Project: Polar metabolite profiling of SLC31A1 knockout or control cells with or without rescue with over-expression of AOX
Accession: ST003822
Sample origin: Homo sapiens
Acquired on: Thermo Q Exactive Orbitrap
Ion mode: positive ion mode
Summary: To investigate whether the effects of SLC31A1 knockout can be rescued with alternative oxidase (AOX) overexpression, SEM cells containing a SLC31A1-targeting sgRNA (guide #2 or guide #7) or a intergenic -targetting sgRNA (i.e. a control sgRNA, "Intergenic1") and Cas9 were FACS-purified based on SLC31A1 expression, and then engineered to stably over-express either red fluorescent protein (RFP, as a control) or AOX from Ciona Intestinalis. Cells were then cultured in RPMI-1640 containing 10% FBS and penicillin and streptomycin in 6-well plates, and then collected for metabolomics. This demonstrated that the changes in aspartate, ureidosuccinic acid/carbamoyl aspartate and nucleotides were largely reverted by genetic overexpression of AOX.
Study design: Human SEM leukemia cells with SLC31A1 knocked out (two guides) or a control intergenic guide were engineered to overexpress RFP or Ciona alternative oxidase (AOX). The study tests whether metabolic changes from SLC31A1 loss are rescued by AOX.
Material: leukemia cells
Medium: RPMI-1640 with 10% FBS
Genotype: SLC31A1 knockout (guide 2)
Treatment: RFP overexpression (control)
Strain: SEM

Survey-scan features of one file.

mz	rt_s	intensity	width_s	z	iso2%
209.117	102	1.0e5	19	-	-
153.091	102	6.3e4	60	-	-
689.553	104	2.8e5	16	-	-
721.588	104	2.3e5	51	1	-
326.253	104	1.8e5	10	-	-
482.323	104	1.7e5	13	-	-
572.332	104	1.6e5	13	-	-
164.067	104	1.1e5	97	-	-
466.328	104	1.1e5	13	-	-
508.375	104	1.1e5	13	-	-
193.159	104	1.1e5	58	-	-
330.336	104	1.0e5	22	-	-
358.367	105	1.8e5	36	-	-
729.587	105	1.5e5	21	-	-
776.603	105	1.2e5	48	-	-
749.576	105	1.2e5	19	-	-
137.096	105	7.1e4	52	-	-
123.080	107	1.4e5	45	-	-
761.509	107	8.3e4	18	-	-
312.114	107	7.3e4	48	-	-
539.523	107	7.1e4	19	-	-
138.091	107	6.4e4	24	-	-
731.601	108	2.5e5	37	-	-
87.735	108	2.4e5	45	-	-
295.211	108	2.2e5	21	-	-
510.391	108	2.0e5	9	-	-
811.663	108	1.8e5	48	-	-
841.640	108	1.8e5	46	-	-
209.154	108	1.6e5	63	-	-
163.133	108	1.5e5	52	-	-
207.159	108	1.5e5	21	-	-
192.138	108	1.4e5	25	-	-
826.626	108	1.2e5	33	-	-
373.175	108	7.5e4	9	-	-
161.165	108	7.2e4	33	-	-
866.654	110	1.0e5	37	-	-
312.238	110	6.4e4	13	-	-
629.544	110	6.0e4	7	-	-
824.646	111	2.1e5	48	-	-
237.170	111	2.0e5	42	-	-
